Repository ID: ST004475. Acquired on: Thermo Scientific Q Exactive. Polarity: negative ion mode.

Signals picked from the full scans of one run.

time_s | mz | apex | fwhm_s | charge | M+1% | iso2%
261 | 84.009 | 2.9e4 | 67 | - | - | -
261 | 141.071 | 2.8e5 | 17 | - | - | -
261 | 120.018 | 4.4e4 | 14 | - | - | -
262 | 109.041 | 1.3e5 | 181 | - | - | -
262 | 95.025 | 1.0e5 | 131 | - | - | -
262 | 191.020 | 5.9e4 | 30 | - | - | -
262 | 167.071 | 5.1e4 | 191 | - | - | -
262 | 98.949 | 4.4e4 | 69 | - | - | -
262 | 156.060 | 2.9e4 | 76 | - | - | -
262 | 408.188 | 2.8e4 | 18 | - | - | -
263 | 138.020 | 2.5e5 | 178 | - | - | -
263 | 185.082 | 2.1e5 | 183 | - | - | -
263 | 121.972 | 1.7e5 | 21 | - | - | -
263 | 166.015 | 1.4e5 | 40 | - | - | -
263 | 243.124 | 1.1e5 | 20 | - | - | -
263 | 120.980 | 7.8e4 | 11 | - | - | -
263 | 122.025 | 6.2e4 | 180 | - | - | -
263 | 146.025 | 6.1e4 | 117 | - | - | -
263 | 122.061 | 6.1e4 | 11 | - | - | -
263 | 110.025 | 5.6e4 | 61 | - | - | -
263 | 165.031 | 5.4e4 | 13 | - | - | -
263 | 183.037 | 5.1e4 | 14 | - | - | -
263 | 125.061 | 4.9e4 | 55 | - | - | -
263 | 146.054 | 3.7e4 | 20 | - | - | -
263 | 403.197 | 2.9e4 | 8 | - | - | -
263 | 124.052 | 2.7e5 | 4 | - | - | -
263 | 135.971 | 2.0e5 | 35 | - | - | -
263 | 317.161 | 1.3e5 | 11 | - | - | -
263 | 273.134 | 1.1e5 | 16 | - | - | -
263 | 102.020 | 1.0e5 | 11 | - | - | -
263 | 333.156 | 9.2e4 | 10 | - | - | -
263 | 291.145 | 9.0e4 | 19 | - | - | -
263 | 163.024 | 9.0e4 | 9 | - | - | -
263 | 289.129 | 8.0e4 | 15 | - | - | -
263 | 129.019 | 7.2e4 | 18 | - | - | -
263 | 303.145 | 6.8e4 | 12 | - | - | -
263 | 180.030 | 6.6e4 | 40 | - | - | -
263 | 299.150 | 6.2e4 | 9 | - | - | -
263 | 347.171 | 6.1e4 | 12 | - | - | -
263 | 117.069 | 6.1e4 | 13 | - | - | -
263 | 261.134 | 6.0e4 | 12 | - | - | -
263 | 83.001 | 5.9e4 | 3 | - | - | -
263 | 105.955 | 5.8e4 | 16 | - | - | -
263 | 352.213 | 4.4e4 | 9 | - | - | -
263 | 155.108 | 4.3e4 | 159 | - | - | -
263 | 170.082 | 4.0e4 | 16 | - | - | -
263 | 196.025 | 3.8e4 | 19 | - | - | -
263 | 460.330 | 3.8e4 | 16 | - | - | -
263 | 269.140 | 3.5e4 | 16 | - | - | -
263 | 263.150 | 3.2e4 | 6 | - | - | -
263 | 346.260 | 3.2e4 | 69 | - | - | -
263 | 227.129 | 3.1e4 | 30 | - | - | -
263 | 200.023 | 2.9e4 | 32 | - | - | -
264 | 259.119 | 2.7e5 | 25 | 1 | 12 | -
264 | 277.129 | 1.6e5 | 24 | - | - | -
264 | 135.045 | 1.4e5 | 180 | - | - | -
264 | 241.108 | 8.7e4 | 11 | - | - | -
264 | 137.991 | 7.4e4 | 19 | - | - | -
264 | 331.176 | 7.4e4 | 12 | - | - | -
264 | 139.077 | 5.8e4 | 14 | - | - | -
264 | 133.992 | 5.6e4 | 11 | - | - | -
264 | 168.030 | 4.2e4 | 20 | - | - | -
264 | 137.072 | 3.6e4 | 43 | - | - | -
264 | 195.103 | 3.5e4 | 17 | - | - | -
264 | 283.155 | 3.4e4 | 12 | - | - | -
264 | 200.093 | 3.2e4 | 8 | - | - | -
264 | 118.005 | 3.1e4 | 136 | - | - | -
264 | 110.976 | 3.1e4 | 9 | - | - | -
264 | 153.982 | 3.1e4 | 14 | - | - | -
264 | 162.020 | 2.9e4 | 31 | - | - | -
264 | 198.075 | 1.9e5 | 26 | - | - | -
264 | 84.028 | 1.6e5 | 27 | - | - | -
264 | 99.045 | 1.6e5 | 13 | - | - | -
264 | 137.025 | 1.2e5 | 181 | - | - | -
264 | 123.057 | 1.2e5 | 154 | - | - | -
264 | 161.082 | 1.2e5 | 39 | - | - | -
264 | 190.036 | 1.2e5 | 10 | - | - | -
264 | 217.108 | 1.1e5 | 14 | - | - | -
264 | 203.093 | 1.0e5 | 40 | - | - | -
264 | 184.098 | 1.0e5 | 11 | - | - | -
264 | 363.203 | 8.7e4 | 9 | - | - | -
264 | 301.166 | 7.2e4 | 12 | - | - | -
264 | 147.066 | 6.6e4 | 20 | - | - | -
264 | 150.921 | 6.5e4 | 9 | - | - | -
264 | 95.050 | 5.9e4 | 12 | - | - | -
264 | 180.034 | 5.2e4 | 12 | - | - | -
264 | 195.078 | 5.0e4 | 21 | - | - | -
264 | 85.004 | 5.0e4 | 36 | - | - | -
264 | 373.187 | 4.7e4 | 10 | - | - | -
264 | 177.092 | 4.4e4 | 140 | - | - | -
264 | 225.113 | 4.2e4 | 13 | - | - | -
264 | 186.077 | 4.1e4 | 15 | - | - | -
264 | 321.192 | 4.0e4 | 9 | - | - | -
264 | 153.031 | 4.0e4 | 44 | - | - | -
264 | 180.041 | 4.0e4 | 13 | - | - | -
264 | 437.239 | 3.9e4 | 8 | - | - | -
264 | 343.176 | 3.9e4 | 9 | - | - | -
264 | 301.129 | 3.7e4 | 7 | - | - | -
264 | 329.161 | 3.7e4 | 14 | - | - | -
264 | 201.049 | 3.6e4 | 10 | - | - | -
264 | 219.124 | 3.3e4 | 23 | - | - | -
264 | 477.271 | 3.2e4 | 6 | - | - | -
264 | 156.075 | 3.2e4 | 11 | - | - | -
264 | 519.348 | 3.2e4 | 34 | - | - | -
264 | 377.218 | 3.0e4 | 6 | - | - | -
264 | 359.208 | 3.0e4 | 7 | - | - | -
264 | 193.108 | 2.9e4 | 37 | - | - | -
264 | 127.051 | 2.8e4 | 5 | - | - | -
265 | 231.087 | 1.4e5 | 29 | - | - | -
265 | 459.327 | 1.2e5 | 12 | - | - | -
265 | 187.003 | 1.0e5 | 9 | - | - | -
265 | 198.954 | 7.0e4 | 10 | - | - | -
265 | 83.001 | 6.7e4 | 24 | - | - | -
265 | 164.984 | 5.8e4 | 79 | - | - | -
265 | 152.035 | 5.1e4 | 192 | - | - | -
265 | 199.009 | 4.6e4 | 15 | - | - | -
265 | 83.050 | 4.2e4 | 4 | - | - | -
265 | 140.987 | 3.9e4 | 12 | - | - | -
265 | 345.192 | 3.9e4 | 11 | - | - | -
265 | 357.192 | 3.8e4 | 14 | - | - | -
265 | 127.015 | 3.8e4 | 35 | - | - | -
265 | 120.976 | 3.4e4 | 14 | - | - | -
265 | 389.218 | 3.4e4 | 6 | - | - | -
265 | 152.919 | 3.2e4 | 7 | - | - | -
265 | 140.036 | 3.2e4 | 26 | - | - | -
265 | 176.984 | 2.9e4 | 53 | - | - | -
265 | 113.061 | 2.9e5 | 9 | - | - | -
265 | 97.066 | 2.1e5 | 16 | - | - | -
265 | 114.056 | 1.9e5 | 18 | - | - | -
265 | 265.075 | 1.6e5 | 13 | - | - | -
265 | 215.051 | 1.3e5 | 11 | - | - | -
265 | 219.087 | 7.9e4 | 9 | - | - | -
265 | 315.145 | 7.1e4 | 10 | - | - | -
265 | 275.150 | 7.0e4 | 11 | - | - | -
265 | 137.061 | 6.1e4 | 10 | - | - | -
265 | 321.156 | 5.9e4 | 9 | - | - | -
265 | 375.203 | 5.9e4 | 11 | - | - | -
265 | 153.092 | 5.3e4 | 14 | - | - | -
265 | 196.011 | 4.9e4 | 10 | - | - | -
265 | 197.082 | 4.4e4 | 43 | - | - | -
265 | 191.108 | 4.3e4 | 21 | - | - | -
265 | 319.176 | 4.1e4 | 12 | - | - | -
265 | 433.244 | 3.8e4 | 8 | - | - | -
265 | 359.171 | 3.7e4 | 14 | - | - | -
265 | 315.182 | 3.5e4 | 21 | - | - | -
265 | 113.989 | 3.5e4 | 155 | - | - | -
265 | 127.007 | 3.5e4 | 9 | - | - | -
265 | 151.076 | 3.3e4 | 10 | - | - | -
265 | 380.156 | 3.1e4 | 19 | - | - | -
265 | 449.239 | 3.0e4 | 7 | - | - | -
265 | 221.155 | 3.0e4 | 5 | - | - | -
265 | 202.072 | 2.8e4 | 6 | - | - | -
266 | 138.988 | 3.3e5 | 28 | - | - | -
266 | 124.984 | 2.9e5 | 17 | - | - | -
266 | 114.936 | 1.6e5 | 31 | - | - | -
266 | 127.040 | 1.5e5 | 106 | - | - | -
266 | 124.991 | 1.2e5 | 24 | - | - | -
266 | 305.161 | 1.0e5 | 9 | - | - | -
266 | 361.187 | 7.9e4 | 8 | - | - | -
266 | 149.024 | 6.9e4 | 128 | - | - | -
266 | 335.171 | 6.7e4 | 13 | - | - | -
266 | 81.953 | 6.1e4 | 11 | - | - | -
266 | 151.051 | 5.6e4 | 12 | - | - | -
266 | 391.198 | 5.3e4 | 12 | - | - | -
266 | 405.213 | 4.8e4 | 10 | - | - | -
266 | 419.229 | 4.6e4 | 9 | - | - | -
266 | 287.150 | 4.4e4 | 11 | - | - | -
266 | 349.187 | 4.1e4 | 16 | - | - | -
266 | 185.093 | 4.0e4 | 11 | - | - | -
266 | 403.234 | 3.9e4 | 8 | - | - | -
266 | 281.099 | 3.8e4 | 11 | - | - | -
266 | 155.083 | 3.8e4 | 26 | - | - | -
266 | 204.971 | 3.6e4 | 34 | - | - | -
266 | 224.166 | 3.5e4 | 15 | - | - | -
266 | 230.103 | 3.5e4 | 15 | - | - | -
266 | 331.140 | 3.5e4 | 14 | - | - | -
266 | 368.156 | 3.4e4 | 18 | - | - | -
266 | 154.051 | 3.2e4 | 60 | - | - | -
266 | 393.213 | 3.1e4 | 12 | - | - | -
266 | 424.183 | 2.9e4 | 24 | - | - | -
266 | 327.181 | 2.9e4 | 62 | - | - | -
267 | 116.112 | 2.3e5 | 11 | - | - | -
267 | 215.092 | 2.0e5 | 85 | - | - | -
267 | 177.077 | 1.8e5 | 16 | - | - | -
267 | 126.056 | 1.8e5 | 177 | - | - | -
267 | 83.049 | 6.8e4 | 15 | - | - | -
267 | 275.114 | 6.0e4 | 17 | - | - | -
267 | 161.885 | 5.6e4 | 13 | - | - | -
267 | 421.244 | 5.0e4 | 9 | - | - | -
267 | 379.198 | 4.9e4 | 13 | - | - | -
267 | 426.198 | 4.8e4 | 14 | - | - | -
267 | 387.203 | 4.5e4 | 8 | - | - | -
267 | 271.119 | 4.5e4 | 19 | - | - | -
267 | 281.108 | 4.4e4 | 14 | - | - | -
267 | 156.067 | 4.4e4 | 28 | - | - | -
267 | 109.030 | 4.3e4 | 11 | - | - | -
267 | 307.140 | 4.2e4 | 15 | - | - | -
267 | 303.181 | 3.9e4 | 8 | - | - | -
267 | 345.156 | 3.9e4 | 16 | - | - | -
267 | 245.139 | 3.8e4 | 16 | - | - | -
